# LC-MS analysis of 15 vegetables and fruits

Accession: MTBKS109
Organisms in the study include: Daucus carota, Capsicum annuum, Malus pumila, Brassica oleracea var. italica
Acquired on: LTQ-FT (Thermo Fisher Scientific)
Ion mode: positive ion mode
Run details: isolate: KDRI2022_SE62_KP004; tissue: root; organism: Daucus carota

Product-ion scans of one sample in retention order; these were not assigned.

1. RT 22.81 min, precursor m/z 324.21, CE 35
masses: [212.11, 268.12]
heights: [3, 100]

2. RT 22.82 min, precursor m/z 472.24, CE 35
masses: [253.81, 258.82, 264.24, 291.76, 293.01, 294.91, 310.04, 340.96, 382.11, 411.51, 413.38, 426.93, 454.33, 456.98]
heights: [18, 41, 97, 7, 13, 27, 28, 44, 100, 68, 22, 27, 23, 37]

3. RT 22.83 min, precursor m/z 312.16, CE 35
masses: [132.04, 150.19, 227.04, 239.06, 239.94, 256.03, 264.01, 265.53, 269.96, 270.81, 275.91, 284.33, 294.07, 297.06]
heights: [100, 4, 3, 3, 4, 5, 3, 5, 3, 7, 4, 5, 45, 2]

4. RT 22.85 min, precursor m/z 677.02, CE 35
masses: [397.21, 425.90, 514.14, 530.79, 532.25, 605.59, 632.77, 641.48]
heights: [57, 47, 40, 33, 100, 46, 48, 30]

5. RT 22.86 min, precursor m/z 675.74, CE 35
masses: [368.48, 425.03, 493.65, 495.05, 514.13, 546.36, 584.89, 600.22, 658.68]
heights: [21, 47, 100, 44, 44, 53, 95, 92, 27]

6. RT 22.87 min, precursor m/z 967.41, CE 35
masses: [804.55]
heights: [100]

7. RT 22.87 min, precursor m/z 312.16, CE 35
masses: [132.00, 149.89, 192.04, 228.23, 239.02, 268.02, 275.16, 276.11, 282.04, 293.08, 294.18, 295.39, 302.39, 305.92]
heights: [100, 8, 4, 5, 6, 6, 4, 8, 8, 6, 32, 11, 6, 19]

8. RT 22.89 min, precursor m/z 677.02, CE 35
masses: [423.23, 473.48, 484.91, 529.50, 542.58, 545.83, 579.23, 584.84, 632.76]
heights: [24, 26, 92, 48, 22, 64, 62, 100, 18]

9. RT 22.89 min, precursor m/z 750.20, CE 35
masses: [418.59, 635.22, 657.65, 703.94, 715.16]
heights: [99, 100, 44, 57, 36]

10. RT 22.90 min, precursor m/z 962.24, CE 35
masses: [782.35]
heights: [100]

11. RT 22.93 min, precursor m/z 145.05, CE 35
masses: [98.84, 126.84]
heights: [28, 100]

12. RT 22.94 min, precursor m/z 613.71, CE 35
masses: [199.16, 355.15, 356.13, 451.02, 466.16, 484.13, 485.26, 488.71, 522.88, 525.84, 538.45, 547.40, 564.38, 595.35]
heights: [4, 41, 4, 3, 3, 100, 6, 4, 5, 3, 4, 3, 7, 15]

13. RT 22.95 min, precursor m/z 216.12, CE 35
masses: [125.96, 198.03]
heights: [25, 100]

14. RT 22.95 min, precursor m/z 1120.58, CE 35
masses: [790.08, 889.96, 989.99]
heights: [51, 100, 38]

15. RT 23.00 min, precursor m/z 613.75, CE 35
masses: [235.09, 296.99, 355.08, 356.08, 409.00, 415.44, 466.45, 476.04, 481.28, 484.13, 485.17, 538.49, 566.77, 595.51]
heights: [10, 5, 87, 8, 6, 3, 4, 5, 5, 100, 19, 3, 5, 5]

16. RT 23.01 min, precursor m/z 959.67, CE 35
masses: [594.47, 698.61]
heights: [100, 24]

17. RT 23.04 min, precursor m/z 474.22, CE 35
masses: [144.84, 162.97, 195.16, 235.22, 239.97, 282.06, 294.02, 311.70, 322.76, 324.63, 343.06, 359.14, 456.15, 457.60]
heights: [16, 22, 41, 18, 53, 100, 35, 62, 16, 16, 15, 12, 41, 11]

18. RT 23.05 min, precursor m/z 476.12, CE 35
masses: [162.92, 337.17, 354.96]
heights: [100, 4, 90]

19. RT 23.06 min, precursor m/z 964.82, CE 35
masses: [609.88, 784.01]
heights: [100, 94]

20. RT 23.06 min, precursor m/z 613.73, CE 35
masses: [353.16, 355.14, 356.22, 409.20, 432.80, 466.23, 484.09, 485.05, 538.15, 557.86, 570.27, 578.17, 595.22, 596.28]
heights: [4, 100, 3, 3, 2, 6, 93, 5, 4, 3, 8, 4, 7, 6]

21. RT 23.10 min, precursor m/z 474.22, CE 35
masses: [169.97, 195.05, 220.99, 240.04, 263.90, 282.01, 293.46, 294.12, 311.91, 323.98, 324.84, 343.02, 455.67, 456.39]
heights: [10, 12, 16, 37, 10, 80, 25, 100, 52, 15, 33, 25, 10, 17]

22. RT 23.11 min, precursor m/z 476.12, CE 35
masses: [144.96, 162.92, 337.25, 355.01]
heights: [5, 96, 4, 100]

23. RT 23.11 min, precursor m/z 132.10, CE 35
masses: [85.90]
heights: [100]

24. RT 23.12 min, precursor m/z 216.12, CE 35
masses: [126.01, 198.07]
heights: [26, 100]

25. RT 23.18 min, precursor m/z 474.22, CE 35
masses: [134.16, 171.17, 179.16, 194.69, 240.06, 266.58, 282.06, 293.64, 299.45, 311.85, 324.89, 330.18, 413.99, 456.15]
heights: [10, 16, 12, 14, 38, 10, 100, 56, 10, 92, 15, 10, 15, 12]

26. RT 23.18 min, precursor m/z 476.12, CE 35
masses: [145.05, 162.86, 336.97, 354.91]
heights: [5, 99, 3, 100]

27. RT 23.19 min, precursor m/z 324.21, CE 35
masses: [212.09, 268.14]
heights: [3, 100]

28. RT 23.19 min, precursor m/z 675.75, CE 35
masses: [403.00, 495.40, 527.50, 543.87, 555.25, 586.02, 657.13]
heights: [73, 61, 45, 67, 48, 100, 87]

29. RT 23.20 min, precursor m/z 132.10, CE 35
masses: [85.84]
heights: [100]

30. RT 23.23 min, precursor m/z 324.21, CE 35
masses: [212.07, 268.13]
heights: [3, 100]

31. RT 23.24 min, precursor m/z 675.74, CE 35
masses: [233.26, 333.19, 357.39, 385.38, 393.00, 484.24, 542.75, 545.13]
heights: [29, 100, 49, 85, 38, 60, 39, 21]

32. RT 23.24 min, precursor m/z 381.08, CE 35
masses: [200.99, 210.14, 219.02, 233.05, 233.94, 248.88, 249.99, 251.00, 252.07, 286.92, 318.01, 334.85, 362.34, 363.25]
heights: [17, 7, 20, 18, 9, 63, 36, 83, 100, 9, 9, 23, 15, 48]

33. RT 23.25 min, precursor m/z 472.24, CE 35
masses: [239.40, 258.02, 260.10, 263.98, 333.78, 342.80, 372.65, 383.30, 397.38, 427.19, 435.93, 451.69, 453.87, 454.55]
heights: [65, 35, 23, 73, 59, 29, 100, 25, 26, 77, 47, 62, 70, 40]

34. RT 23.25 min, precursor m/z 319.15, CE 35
masses: [131.91, 178.98, 187.87, 234.15, 260.07, 275.12, 277.86, 287.24, 291.01, 300.89]
heights: [100, 6, 5, 3, 5, 3, 3, 2, 2, 9]

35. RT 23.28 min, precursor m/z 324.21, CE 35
masses: [212.06, 268.10]
heights: [3, 100]

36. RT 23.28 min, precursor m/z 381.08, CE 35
masses: [172.77, 200.91, 218.93, 233.08, 234.00, 235.02, 249.04, 250.97, 252.09, 290.98, 335.36, 337.16, 363.08, 371.82]
heights: [6, 11, 17, 23, 18, 6, 50, 100, 60, 6, 10, 9, 22, 5]

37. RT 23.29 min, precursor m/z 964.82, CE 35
masses: [622.08, 945.47]
heights: [56, 100]

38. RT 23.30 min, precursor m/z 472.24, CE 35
masses: [174.02, 225.21, 279.79, 292.38, 339.43, 341.17, 364.03, 375.53, 395.84, 409.22, 425.97, 453.68, 454.35, 463.10]
heights: [16, 26, 13, 21, 20, 12, 13, 13, 16, 13, 14, 25, 100, 49]

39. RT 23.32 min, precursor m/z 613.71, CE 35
masses: [270.88, 325.28, 355.14, 356.04, 396.15, 432.16, 464.36, 484.11, 485.24, 538.16, 567.21, 592.77, 595.16, 596.36]
heights: [2, 4, 61, 3, 3, 4, 2, 100, 14, 4, 3, 9, 31, 2]

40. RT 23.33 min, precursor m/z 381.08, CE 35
masses: [200.91, 216.13, 217.05, 218.94, 233.83, 249.00, 250.32, 250.99, 252.03, 308.35, 335.09, 339.97, 362.89, 363.79]
heights: [14, 6, 8, 14, 11, 100, 4, 31, 27, 6, 5, 6, 16, 8]

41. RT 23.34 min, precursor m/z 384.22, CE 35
masses: [132.02, 156.05, 254.89, 269.19, 270.17, 276.93, 342.26, 348.90, 356.19, 365.96, 367.21]
heights: [100, 7, 2, 3, 4, 2, 3, 2, 2, 7, 3]

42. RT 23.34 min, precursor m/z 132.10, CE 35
masses: [85.86]
heights: [100]

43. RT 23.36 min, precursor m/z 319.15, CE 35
masses: [131.98, 178.92, 188.06, 260.23, 273.03, 287.53, 301.11]
heights: [100, 7, 3, 3, 2, 4, 11]

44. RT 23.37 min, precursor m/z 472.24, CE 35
masses: [144.95, 264.20, 304.30, 310.25, 330.11, 340.08, 354.81, 356.07, 369.29, 374.15, 427.88, 430.98, 449.86, 454.03]
heights: [17, 100, 10, 16, 11, 11, 10, 14, 13, 13, 17, 12, 28, 11]

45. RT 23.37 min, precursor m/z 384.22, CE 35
masses: [131.94, 156.01, 268.94, 349.37, 366.04]
heights: [100, 3, 3, 2, 6]

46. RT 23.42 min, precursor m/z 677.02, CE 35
masses: [359.34, 368.01, 465.03, 481.65, 495.87, 502.89, 514.99, 543.18, 546.12, 568.87, 586.75, 610.88, 615.19, 659.05]
heights: [15, 33, 29, 24, 22, 20, 32, 89, 37, 20, 100, 48, 16, 36]

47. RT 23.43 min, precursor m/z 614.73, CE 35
masses: [282.64, 354.94, 355.94, 379.38, 390.75, 400.03, 426.81, 433.95, 485.01, 486.13, 522.81, 524.69, 596.18, 597.15]
heights: [19, 28, 87, 31, 64, 17, 27, 22, 100, 68, 30, 37, 52, 61]

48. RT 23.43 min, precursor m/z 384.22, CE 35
masses: [132.00, 156.02, 250.96, 269.05, 321.12, 339.21, 366.10, 372.20]
heights: [100, 3, 3, 2, 2, 4, 8, 6]

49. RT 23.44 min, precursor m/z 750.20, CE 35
masses: [463.59, 562.77, 568.89, 703.18, 704.19]
heights: [32, 34, 65, 100, 44]

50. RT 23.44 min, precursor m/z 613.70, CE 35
masses: [242.99, 330.93, 340.31, 355.06, 355.99, 432.29, 432.94, 464.08, 484.15, 504.25, 521.03, 592.94, 595.36, 597.20]
heights: [3, 6, 3, 80, 5, 2, 6, 3, 100, 3, 2, 3, 33, 3]

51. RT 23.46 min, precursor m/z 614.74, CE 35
masses: [315.18, 355.17, 356.32, 357.11, 387.21, 392.04, 427.98, 433.89, 465.07, 467.29, 482.51, 484.34, 485.16, 539.67]
heights: [26, 100, 63, 28, 34, 21, 23, 45, 63, 49, 29, 75, 94, 45]

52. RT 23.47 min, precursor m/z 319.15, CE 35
masses: [131.94, 179.05, 188.02, 260.15, 283.28, 301.12]
heights: [100, 9, 4, 3, 2, 6]

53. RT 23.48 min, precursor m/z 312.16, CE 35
masses: [132.01, 169.20, 169.96, 180.17, 181.04, 254.23, 265.98, 270.33, 270.93, 284.12, 294.12, 295.04]
heights: [100, 2, 2, 3, 5, 3, 7, 4, 7, 4, 37, 3]

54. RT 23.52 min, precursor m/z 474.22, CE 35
masses: [194.98, 240.09, 264.03, 265.94, 276.63, 282.13, 289.10, 294.02, 311.86, 325.06, 343.09, 355.91, 456.06, 464.81]
heights: [18, 33, 9, 8, 21, 73, 15, 51, 100, 23, 15, 8, 13, 13]

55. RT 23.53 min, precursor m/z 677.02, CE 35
masses: [394.91, 486.78, 494.91, 515.12, 527.88, 545.01, 579.16, 595.89, 656.75]
heights: [29, 41, 66, 20, 20, 100, 24, 53, 29]

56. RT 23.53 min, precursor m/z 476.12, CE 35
masses: [144.86, 162.91, 337.17, 345.02, 354.44, 355.06]
heights: [4, 100, 5, 2, 10, 78]

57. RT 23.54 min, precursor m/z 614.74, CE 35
masses: [177.08, 179.03, 210.98, 232.19, 357.34, 484.57, 485.26, 486.18, 517.07, 524.83, 539.08, 555.89, 568.70, 596.54]
heights: [7, 14, 7, 19, 9, 28, 100, 14, 18, 7, 8, 13, 8, 25]

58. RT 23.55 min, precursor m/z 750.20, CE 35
masses: [426.21, 570.44, 616.05, 714.26]
heights: [26, 100, 93, 61]

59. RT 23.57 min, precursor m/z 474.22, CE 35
masses: [162.85, 195.04, 239.98, 258.22, 270.87, 282.03, 288.67, 293.39, 294.15, 311.69, 324.80, 455.88, 464.53, 465.30]
heights: [12, 23, 23, 18, 10, 56, 14, 28, 28, 100, 55, 37, 30, 15]

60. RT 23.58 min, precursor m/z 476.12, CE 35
masses: [144.97, 162.90, 337.13, 354.94]
heights: [6, 81, 4, 100]

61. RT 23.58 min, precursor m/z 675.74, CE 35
masses: [333.83, 445.04, 472.26, 496.02, 513.04, 534.21, 629.04, 638.83, 639.78, 657.97, 659.07]
heights: [14, 43, 18, 21, 30, 18, 37, 100, 61, 47, 20]

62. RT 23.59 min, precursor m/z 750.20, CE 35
masses: [417.30, 437.69, 455.57, 497.17, 620.80]
heights: [94, 57, 100, 90, 72]

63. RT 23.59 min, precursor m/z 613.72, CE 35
masses: [231.23, 290.21, 355.13, 355.98, 409.19, 466.08, 484.07, 484.99, 551.17, 593.24, 595.20]
heights: [5, 3, 66, 4, 6, 3, 100, 8, 2, 8, 25]

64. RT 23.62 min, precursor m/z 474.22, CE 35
masses: [194.91, 229.22, 240.12, 259.02, 281.90, 288.80, 293.56, 294.18, 311.67, 324.85, 343.03, 370.38, 456.03, 457.30]
heights: [83, 68, 100, 27, 63, 57, 82, 46, 72, 31, 44, 34, 45, 38]

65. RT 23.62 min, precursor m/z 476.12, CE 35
masses: [144.98, 162.91, 337.18, 355.01]
heights: [7, 100, 7, 92]

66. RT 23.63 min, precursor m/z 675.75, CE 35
masses: [263.03, 500.46, 506.67, 519.50, 541.61, 543.90, 544.94, 546.25, 601.41, 657.59, 675.40]
heights: [21, 30, 50, 12, 21, 100, 24, 10, 13, 34, 27]

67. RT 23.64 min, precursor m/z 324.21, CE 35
masses: [212.10, 268.17]
heights: [3, 100]

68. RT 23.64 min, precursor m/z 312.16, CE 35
masses: [131.98, 266.92, 268.28, 270.75, 284.08, 294.04, 295.01, 296.20]
heights: [100, 2, 2, 4, 4, 17, 2, 2]

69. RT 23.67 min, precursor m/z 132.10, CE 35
masses: [85.86]
heights: [100]

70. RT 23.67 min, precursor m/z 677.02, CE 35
masses: [243.95, 439.22, 502.34, 514.76, 525.52, 546.00, 559.26, 564.54, 583.57, 619.98, 649.16, 658.67, 659.29]
heights: [17, 16, 50, 53, 58, 67, 13, 20, 24, 100, 26, 23, 92]

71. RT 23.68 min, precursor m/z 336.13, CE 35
masses: [131.93, 207.12, 290.05, 317.97]
heights: [100, 5, 2, 2]

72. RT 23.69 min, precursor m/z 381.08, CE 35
masses: [173.06, 200.97, 218.97, 249.01, 249.97, 250.97, 252.06, 258.98, 303.21, 308.32, 319.08, 335.15, 336.21, 362.97]
heights: [5, 12, 15, 100, 13, 3, 3, 3, 2, 7, 2, 7, 3, 15]

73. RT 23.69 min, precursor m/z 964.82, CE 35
masses: [706.42, 832.88, 915.98]
heights: [100, 89, 77]

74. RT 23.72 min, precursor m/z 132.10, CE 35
masses: [85.89]
heights: [100]

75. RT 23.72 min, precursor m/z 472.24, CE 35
masses: [194.96, 263.97, 295.11, 310.26, 322.71, 341.06, 375.37, 427.18, 436.03, 439.81, 449.23, 453.63, 454.26, 455.23]
heights: [15, 100, 14, 19, 21, 49, 28, 48, 34, 20, 21, 30, 40, 29]

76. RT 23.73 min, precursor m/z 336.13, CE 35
masses: [131.97, 206.94, 318.18]
heights: [100, 4, 2]

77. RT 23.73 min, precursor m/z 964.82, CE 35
masses: [611.01, 706.34, 729.13, 760.82, 879.48, 929.10, 946.32]
heights: [100, 30, 27, 35, 17, 28, 16]

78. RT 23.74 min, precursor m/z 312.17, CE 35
masses: [131.91, 270.79, 276.21, 294.00]
heights: [100, 6, 2, 13]

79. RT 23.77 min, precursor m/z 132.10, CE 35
masses: [85.89]
heights: [100]

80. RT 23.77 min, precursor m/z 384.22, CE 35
masses: [131.90, 253.16, 366.03]
heights: [100, 2, 3]

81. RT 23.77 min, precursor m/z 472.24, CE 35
masses: [184.22, 208.80, 241.05, 244.13, 246.85, 263.92, 279.77, 287.30, 294.62, 303.21, 310.20, 339.54, 341.00, 442.42]
heights: [12, 9, 9, 15, 11, 100, 9, 13, 34, 10, 24, 18, 46, 14]

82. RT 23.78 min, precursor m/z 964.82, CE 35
masses: [562.23, 594.67, 799.98, 812.65, 946.43]
heights: [29, 100, 38, 46, 57]

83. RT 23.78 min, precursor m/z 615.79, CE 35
masses: [355.01, 357.08, 358.41, 411.19, 422.39, 466.24, 483.97, 485.14, 486.16, 487.31, 565.53, 586.03, 597.38, 598.44]
heights: [16, 79, 20, 25, 8, 12, 27, 31, 100, 17, 22, 12, 23, 9]

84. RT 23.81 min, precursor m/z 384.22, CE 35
masses: [131.91]
heights: [100]

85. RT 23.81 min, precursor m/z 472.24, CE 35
masses: [162.96, 174.27, 239.96, 264.14, 294.95, 314.71, 341.33, 352.18, 387.45, 410.71, 426.15, 428.04, 441.25, 454.22]
heights: [21, 35, 18, 100, 91, 18, 40, 29, 21, 23, 26, 20, 22, 58]

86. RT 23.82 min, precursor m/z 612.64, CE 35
masses: [355.06, 466.01, 481.16, 481.92, 484.08, 514.03, 514.93, 546.68, 568.29, 569.62, 594.61, 595.35]
heights: [71, 5, 11, 2, 100, 2, 2, 3, 4, 13, 7, 35]

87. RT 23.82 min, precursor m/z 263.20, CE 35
masses: [131.96, 133.91, 149.18, 182.07, 189.19, 216.88, 221.97, 226.97, 227.96, 235.17, 244.98, 249.29, 254.04, 262.97]
heights: [100, 3, 4, 4, 9, 6, 3, 10, 13, 7, 69, 4, 4, 6]

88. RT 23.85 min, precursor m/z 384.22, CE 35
masses: [132.00, 366.14]
heights: [100, 3]

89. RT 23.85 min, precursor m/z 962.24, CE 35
masses: [780.79, 807.46]
heights: [24, 100]

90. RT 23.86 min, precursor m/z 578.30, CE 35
masses: [447.02]
heights: [100]

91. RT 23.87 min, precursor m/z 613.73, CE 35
masses: [355.05, 355.97, 409.28, 466.35, 482.11, 484.11, 485.11, 520.38, 538.89, 595.24, 595.98]
heights: [88, 6, 3, 3, 3, 100, 7, 2, 2, 22, 4]
